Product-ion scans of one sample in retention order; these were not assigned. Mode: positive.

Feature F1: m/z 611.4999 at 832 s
m/z 133.0845;2%|189.1624;2%|263.1694;2%|268.2976;2%|308.2051;2%|330.2501;7%|368.8655;3%|370.2378;4%|418.3734;3%|445.4018;2%|464.4298;2%|472.4489;2%|525.4449;2%|608.4210;48%|609.0511;3%|609.4208;13%|609.4786;37%|611.4999;100%

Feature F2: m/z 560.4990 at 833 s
m/z 133.1018;5%|167.1055;5%|256.2676;6%|260.2108;5%|265.1029;3%|280.9057;4%|282.2558;4%|282.2765;5%|287.1624;5%|308.2952;3%|322.1147;4%|326.8737;3%|396.9189;4%|432.3289;6%|497.4322;5%|544.4857;5%|558.4530;6%|560.4979;100%

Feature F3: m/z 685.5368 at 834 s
m/z 80.9461;4%|101.0723;9%|146.0311;4%|223.1382;6%|263.1666;5%|342.1816;5%|560.5076;10%|631.4603;9%|632.4666;10%|652.5057;4%|664.6489;6%|682.4721;4%|682.5424;6%|682.6259;4%|683.4796;7%|683.5261;12%|683.5786;4%|685.5372;100%

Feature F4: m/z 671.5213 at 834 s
m/z 211.2079;3%|253.1217;3%|267.1328;4%|278.2187;3%|324.2033;6%|325.2102;3%|343.2118;3%|631.4792;12%|632.4227;4%|632.4706;20%|633.5034;7%|651.5046;3%|668.0867;3%|668.4718;3%|668.5316;5%|669.4208;15%|669.5065;75%|671.5234;100%

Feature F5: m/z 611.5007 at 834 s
m/z 97.0998;2%|121.0972;2%|160.1237;2%|200.1531;2%|244.2153;3%|253.1559;3%|258.9919;2%|263.1617;10%|303.2034;3%|330.2574;4%|356.2204;3%|370.2285;8%|530.5151;2%|608.4415;13%|609.3304;3%|609.4287;6%|609.4801;26%|611.4996;100%

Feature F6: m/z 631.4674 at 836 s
m/z 267.1354;17%|306.1650;3%|324.2007;18%|325.2046;6%|560.5016;19%|561.5134;9%|562.5100;3%|585.4973;3%|587.5107;3%|613.5291;6%|615.5275;4%|627.5152;3%|628.0926;4%|628.4250;3%|628.4995;19%|628.7395;3%|629.5121;57%|631.4666;100%

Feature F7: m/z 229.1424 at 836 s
m/z 96.0489;4%|102.0882;5%|118.9593;5%|119.9772;13%|129.9703;6%|135.9704;6%|141.9846;5%|145.9530;12%|146.1224;8%|149.0731;9%|186.9872;5%|189.1120;6%|211.1298;6%|229.1451;100%

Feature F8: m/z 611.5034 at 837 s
m/z 125.1292;3%|135.1195;4%|142.9336;3%|162.1430;3%|177.1629;4%|183.1196;3%|263.1567;4%|267.2082;3%|294.3272;4%|315.2771;4%|357.2338;6%|391.1564;3%|573.8995;6%|608.4244;6%|608.5034;6%|609.4851;45%|609.5356;10%|611.5020;100%

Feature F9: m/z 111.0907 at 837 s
m/z 83.9970;19%|93.1065;9%|96.9963;27%|97.0082;44%|111.0898;100%

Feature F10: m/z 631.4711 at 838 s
m/z 79.0538;5%|267.1306;11%|268.1400;4%|290.1797;4%|293.1555;4%|322.1962;4%|323.2635;4%|324.2064;22%|325.2139;6%|326.2221;5%|558.3333;4%|560.5050;6%|615.5252;4%|628.0748;5%|628.4946;23%|629.4433;8%|629.5122;56%|631.4702;100%

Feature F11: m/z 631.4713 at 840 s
m/z 108.0901;5%|175.0702;5%|187.0049;5%|227.1030;11%|247.1590;4%|267.1353;13%|287.2389;6%|319.2241;5%|324.2077;15%|327.2009;5%|565.4477;5%|583.3958;4%|627.2543;4%|628.4261;8%|628.5011;35%|629.3016;5%|629.5140;100%|631.4726;88%

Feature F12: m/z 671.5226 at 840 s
m/z 223.1337;7%|272.8906;3%|346.2484;3%|496.3436;3%|592.8447;4%|605.4520;3%|606.5353;3%|627.4408;5%|631.4678;10%|632.4756;8%|633.4816;5%|648.4460;5%|648.7727;4%|667.5323;3%|668.5286;6%|669.4250;9%|669.5094;42%|671.5224;100%

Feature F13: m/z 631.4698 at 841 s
m/z 95.0872;6%|133.1085;4%|173.0426;5%|192.9405;4%|194.8607;4%|219.2071;4%|223.0643;4%|267.1361;8%|287.6867;4%|323.2608;5%|324.2052;14%|403.3578;4%|563.4346;7%|628.0781;4%|628.5051;14%|629.3622;4%|629.5141;91%|631.4677;100%

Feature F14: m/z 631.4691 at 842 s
m/z 121.0971;4%|137.1112;5%|199.1352;4%|307.1595;4%|324.2081;7%|345.2635;5%|417.3741;5%|425.3459;5%|426.3410;5%|459.3405;6%|517.4226;5%|522.4675;4%|531.4197;5%|585.4890;8%|628.5006;32%|629.3982;8%|629.5156;100%|631.4680;80%

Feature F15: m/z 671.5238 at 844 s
m/z 275.1671;7%|346.2538;12%|347.2630;10%|494.3942;6%|631.4662;16%|632.3983;5%|632.4761;14%|633.4771;5%|648.1223;5%|648.4515;6%|648.7833;9%|667.7841;10%|668.1276;9%|668.4891;6%|669.4293;12%|669.5046;100%|669.9335;8%|671.5278;93%

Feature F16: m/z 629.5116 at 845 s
m/z 159.1199;6%|199.1308;6%|209.1330;7%|222.9910;5%|223.0657;6%|226.9564;6%|253.1267;5%|269.9883;7%|319.2316;7%|322.9004;7%|564.4821;7%|591.4695;7%|613.5096;6%|626.3831;7%|626.4825;9%|627.2787;5%|627.4981;64%|629.5124;100%

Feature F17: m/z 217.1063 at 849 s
m/z 80.9453;9%|81.1156;4%|90.9756;14%|133.9312;3%|175.0860;4%|190.9626;4%|217.1049;100%

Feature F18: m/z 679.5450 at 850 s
m/z 101.0724;7%|103.0378;3%|161.1311;3%|307.2652;5%|345.2005;3%|346.2531;7%|351.7342;3%|353.2664;4%|372.2794;4%|537.4905;8%|608.4747;3%|613.4979;3%|614.5064;4%|676.5402;4%|676.9267;3%|677.4388;7%|677.5197;17%|679.5454;100%

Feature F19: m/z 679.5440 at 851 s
m/z 90.0541;4%|244.1748;4%|317.2096;4%|333.2766;4%|374.2833;4%|431.3992;4%|537.5185;6%|538.5032;5%|608.4771;7%|613.4603;5%|613.5115;4%|675.5334;5%|676.4658;5%|676.6078;7%|677.4456;11%|677.5190;15%|677.6022;4%|679.5417;100%

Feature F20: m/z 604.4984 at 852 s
m/z 200.1747;3%|295.2658;4%|323.1990;6%|324.2094;3%|327.2316;6%|348.2268;3%|435.3191;3%|490.8802;4%|518.2781;4%|536.3322;4%|539.7868;3%|581.4415;3%|601.3900;3%|601.4466;6%|601.4951;5%|601.5242;4%|602.3914;4%|604.4937;100%

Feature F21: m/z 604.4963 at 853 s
m/z 158.9610;2%|171.0292;2%|176.0680;2%|280.1237;2%|322.2084;2%|327.2271;4%|406.1896;2%|503.7274;2%|515.3314;2%|524.6568;2%|537.3415;2%|539.5989;2%|561.4893;2%|563.0057;2%|601.5276;2%|601.5683;2%|602.2690;2%|604.4961;100%

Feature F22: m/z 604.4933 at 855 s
m/z 95.0812;2%|101.0692;2%|203.0249;4%|238.9784;2%|263.1572;3%|263.2410;2%|291.1230;2%|323.2013;4%|440.9033;2%|471.3883;2%|550.0865;3%|594.9528;2%|601.3442;2%|601.4828;8%|601.6232;2%|602.0930;2%|602.4862;5%|604.4964;100%

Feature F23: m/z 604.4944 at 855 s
m/z 137.1000;2%|264.7958;2%|306.9884;2%|323.2027;6%|328.2294;2%|348.2563;3%|511.4175;3%|536.3381;2%|546.3443;2%|551.8629;3%|565.4608;4%|567.4424;3%|585.5001;3%|588.4252;2%|601.4697;3%|601.5451;5%|602.4750;7%|604.4958;100%

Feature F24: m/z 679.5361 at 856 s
m/z 123.1082;7%|194.1336;7%|200.8000;6%|317.2257;7%|345.2389;6%|346.2498;8%|372.2694;13%|447.3229;8%|608.4821;12%|615.5433;6%|676.4622;10%|676.5552;11%|677.4191;22%|677.4589;10%|677.5157;24%|677.6061;6%|677.6575;8%|679.5428;100%

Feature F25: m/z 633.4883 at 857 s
m/z 93.0693;3%|110.1045;3%|175.1380;3%|190.1704;4%|284.1530;3%|417.3877;3%|475.9036;3%|485.2753;3%|562.5263;6%|563.1043;4%|563.5217;3%|566.4782;3%|613.5204;3%|614.5346;3%|630.5208;29%|631.4725;15%|631.5261;49%|633.4849;100%

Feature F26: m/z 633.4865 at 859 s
m/z 226.9609;3%|241.1185;5%|257.1916;4%|271.2546;3%|273.2361;4%|297.1891;5%|309.1855;4%|425.3921;3%|562.5275;4%|563.4418;3%|563.5186;4%|585.4961;6%|613.5133;7%|630.5163;18%|631.3455;3%|631.4673;20%|631.5299;52%|633.4872;100%

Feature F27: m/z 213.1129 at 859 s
m/z 111.1192;6%|130.0858;25%|160.0836;4%|167.1183;7%|195.1353;7%|198.0844;6%|213.1168;100%

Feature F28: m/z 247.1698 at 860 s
m/z 80.9460;4%|123.0177;5%|124.0862;100%|162.9944;7%|207.1476;8%|207.9720;11%|247.1727;14%

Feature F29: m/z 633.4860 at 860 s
m/z 116.9931;4%|135.0828;5%|139.1155;3%|169.2194;4%|175.1310;4%|267.1412;4%|282.2295;4%|326.2152;5%|431.3834;4%|563.5275;3%|565.4724;6%|613.5140;3%|615.5378;4%|629.5140;5%|630.5136;20%|631.4780;11%|631.5272;39%|633.4870;100%

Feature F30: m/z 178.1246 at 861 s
m/z 119.0489;21%|161.9707;10%|178.1263;100%

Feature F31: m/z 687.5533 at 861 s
m/z 101.0674;5%|221.1133;4%|503.3452;4%|547.9748;4%|633.4966;6%|644.4194;4%|651.1743;4%|667.4579;9%|667.7722;6%|668.1354;6%|668.4849;4%|668.8218;5%|684.4248;5%|684.5620;5%|685.4000;4%|685.4382;5%|685.5403;18%|687.5551;100%

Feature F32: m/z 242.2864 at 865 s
m/z 85.0993;8%|90.9780;6%|107.9647;4%|162.1024;8%|172.9873;6%|174.0981;7%|176.0766;9%|179.9835;7%|183.1798;9%|184.8757;10%|202.1296;3%|203.0074;9%|218.0275;6%|220.8785;6%|230.8642;8%|233.9054;5%|238.8795;8%|242.2868;100%

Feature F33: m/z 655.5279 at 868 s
m/z 175.1102;2%|223.1277;3%|275.1591;3%|289.1805;2%|344.2354;3%|346.2513;2%|587.4987;4%|591.4706;3%|653.5170;88%|655.5307;100%

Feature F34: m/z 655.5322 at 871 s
m/z 184.8925;2%|194.1295;3%|233.1230;2%|275.1655;2%|276.8384;2%|289.1863;2%|344.2276;2%|346.2481;2%|348.2653;2%|420.8856;2%|591.4598;2%|620.4728;2%|652.4877;3%|653.3792;2%|653.5156;73%|655.5323;100%

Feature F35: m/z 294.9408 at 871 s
m/z 80.9470;9%|90.9775;20%|123.0817;9%|134.0998;10%|151.0106;10%|158.9670;45%|183.0713;20%|196.0280;10%|201.1227;8%|211.9929;8%|214.1371;14%|226.9518;100%|254.1398;6%|293.1709;11%|293.2087;8%

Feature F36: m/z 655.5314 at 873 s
m/z 128.0461;2%|175.1123;3%|177.1020;2%|200.1815;2%|247.1289;2%|257.0806;2%|324.2167;3%|337.2693;2%|344.2350;4%|352.2408;2%|361.2495;2%|446.6996;2%|587.4874;2%|652.5046;3%|653.3697;2%|653.5161;65%|653.6536;2%|655.5320;100%

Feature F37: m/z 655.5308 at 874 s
m/z 99.0872;2%|110.0329;1%|135.0083;1%|247.1676;3%|305.8774;2%|309.1848;2%|325.2243;1%|346.2646;3%|381.0337;2%|488.8886;1%|587.5188;2%|590.5141;2%|617.5527;2%|652.4183;1%|652.4761;3%|652.5131;3%|653.5193;36%|655.5305;100%

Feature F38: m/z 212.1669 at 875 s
m/z 97.1005;10%|130.0829;13%|155.0650;10%|212.1644;100%

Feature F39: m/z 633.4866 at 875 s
m/z 158.9660;10%|161.0164;3%|226.9550;19%|236.0782;3%|308.3000;3%|324.2093;4%|326.2239;3%|327.2279;4%|362.9337;5%|385.3443;3%|430.9071;11%|567.5093;3%|585.5049;3%|630.5225;11%|631.4001;4%|631.4738;5%|631.5323;15%|633.4888;100%

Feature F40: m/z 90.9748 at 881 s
m/z 78.9960;9%|88.0024;100%|88.9996;23%

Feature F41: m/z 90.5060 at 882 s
m/z 77.9959;14%|78.9965;16%|87.0033;91%|88.0028;100%|89.0006;18%

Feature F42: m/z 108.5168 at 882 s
m/z 76.9926;6%|77.9975;28%|78.9985;16%|82.9941;6%|87.0026;78%|87.0504;7%|89.0035;5%|89.9507;5%|92.9635;6%|95.0019;8%|95.9789;9%|96.0097;62%|97.0090;7%|98.0116;100%|98.9535;5%|104.0533;8%|105.0125;7%|107.0161;8%

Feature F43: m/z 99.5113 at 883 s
m/z 74.9352;3%|78.9965;14%|83.0856;3%|87.0030;23%|88.0031;33%|89.0012;10%|90.9443;9%|90.9871;4%|95.9421;5%|96.0068;38%|97.0080;100%|98.0071;26%

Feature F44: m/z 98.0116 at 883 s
m/z 77.9957;8%|83.9948;10%|84.9410;8%|86.0074;8%|87.0033;70%|88.0021;100%|95.0124;6%|96.0112;29%|98.0097;26%

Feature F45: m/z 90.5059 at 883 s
m/z 77.9973;14%|78.9983;12%|79.0160;2%|79.9929;2%|83.9950;2%|87.0027;100%|88.0030;70%|88.0237;6%|89.0012;10%

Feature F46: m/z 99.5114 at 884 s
m/z 76.9313;4%|77.9983;10%|78.9986;9%|87.0032;80%|88.0026;44%|88.0219;7%|88.9984;17%|90.9462;4%|92.9456;6%|94.9441;6%|96.0089;80%|97.0084;100%|98.0039;35%

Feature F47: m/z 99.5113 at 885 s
m/z 74.9342;4%|77.9782;6%|77.9935;8%|78.9978;17%|87.0029;32%|88.0023;44%|88.0233;6%|88.0405;4%|89.0015;12%|90.9458;4%|92.9792;4%|96.0084;53%|97.0081;100%|98.0056;21%

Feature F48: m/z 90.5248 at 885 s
m/z 77.9965;15%|79.0170;5%|79.0439;3%|87.0028;100%|87.0890;2%|87.9689;2%|88.0034;23%|88.0220;11%|89.0024;6%

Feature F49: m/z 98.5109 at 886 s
m/z 77.9968;23%|84.0041;10%|86.0240;6%|87.0024;100%|88.0035;56%|88.9993;13%|91.0087;13%|93.0010;5%|94.0045;6%|96.0085;34%|97.0087;26%

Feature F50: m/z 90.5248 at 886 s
m/z 77.9965;13%|78.9986;2%|79.0154;9%|87.0028;100%|88.0033;19%|88.0224;12%|88.9985;3%

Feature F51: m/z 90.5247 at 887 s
m/z 77.9970;11%|78.9974;4%|79.0171;7%|82.9958;3%|87.0025;100%|87.0817;2%|88.0030;8%|88.0234;11%|89.0106;3%

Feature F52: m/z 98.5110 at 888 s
m/z 77.9842;12%|77.9980;10%|78.9964;19%|87.0022;100%|88.0023;18%|88.0233;8%|89.0005;25%|90.9416;6%|95.0114;11%|96.0075;70%|97.0076;26%

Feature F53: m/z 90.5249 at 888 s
m/z 77.9970;7%|79.0200;4%|87.0028;100%|87.0624;2%|88.0026;9%|88.0216;6%|89.0017;2%

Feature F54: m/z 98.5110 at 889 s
m/z 77.9974;17%|78.0633;3%|82.9935;7%|86.0044;3%|87.0030;100%|88.0011;3%|96.0084;44%|97.0086;5%

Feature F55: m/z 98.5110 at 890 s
m/z 78.0734;7%|83.9964;5%|86.0045;10%|86.0256;5%|87.0026;100%|87.9672;5%|88.0206;9%|89.0087;3%|90.0076;4%|90.9464;10%|96.0083;30%|97.0085;32%

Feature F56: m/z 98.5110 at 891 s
m/z 77.9985;25%|86.0040;5%|86.0243;3%|87.0024;100%|88.0018;10%|90.0068;4%|90.9464;9%|92.9446;3%|95.0085;6%|96.0093;53%|97.0058;3%

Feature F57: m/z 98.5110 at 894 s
m/z 77.9962;15%|86.0055;2%|86.9818;2%|87.0031;100%|87.1203;3%|88.0035;9%|90.0034;5%|90.9463;10%|95.0096;10%|96.0076;89%|96.0389;3%

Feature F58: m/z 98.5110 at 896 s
m/z 76.9976;3%|77.9968;12%|79.9455;2%|82.9921;2%|86.0049;9%|87.0029;100%|87.0662;3%|87.8802;3%|88.9510;3%|89.9375;4%|90.0057;2%|93.0048;3%|95.0120;3%|96.0082;91%|97.0101;5%

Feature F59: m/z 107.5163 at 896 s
m/z 74.9670;6%|77.0036;6%|77.9972;6%|84.0114;16%|86.0047;49%|87.0017;14%|87.9977;8%|88.9457;3%|93.0200;100%|95.0104;15%|97.9493;10%|99.9460;5%|102.0245;8%

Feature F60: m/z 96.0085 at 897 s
m/z 76.9995;4%|77.9971;20%|82.9939;3%|86.0048;10%|87.0030;100%|90.9470;3%|96.0088;35%

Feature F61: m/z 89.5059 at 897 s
m/z 77.9972;8%|86.0053;3%|87.0030;100%|88.0030;3%

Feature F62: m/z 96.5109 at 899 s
m/z 76.9976;3%|77.9973;5%|81.9345;4%|83.9967;4%|84.0161;4%|86.0055;15%|86.9672;5%|87.0028;100%|87.9509;4%|88.0055;3%|88.9515;9%|88.9659;3%|90.9468;21%|91.9471;3%|93.0209;6%|94.0129;5%

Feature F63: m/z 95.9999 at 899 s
m/z 77.9983;10%|86.0058;17%|86.9787;4%|87.0031;100%|87.0836;2%|90.9443;3%|93.0206;2%

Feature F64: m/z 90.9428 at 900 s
m/z 77.9984;10%|86.0025;2%|87.0029;100%

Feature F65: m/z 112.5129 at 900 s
m/z 77.9975;16%|79.9942;7%|87.0021;45%|88.0026;42%|88.0213;10%|88.9493;9%|89.0010;11%|90.9466;100%|96.0088;16%|97.0088;74%|97.0283;13%|98.0078;31%|99.0120;44%|100.9441;25%|106.0133;35%|107.0121;14%|108.0164;7%|108.9562;15%

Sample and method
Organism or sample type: Mus musculus
Instrument: maXis
Preparation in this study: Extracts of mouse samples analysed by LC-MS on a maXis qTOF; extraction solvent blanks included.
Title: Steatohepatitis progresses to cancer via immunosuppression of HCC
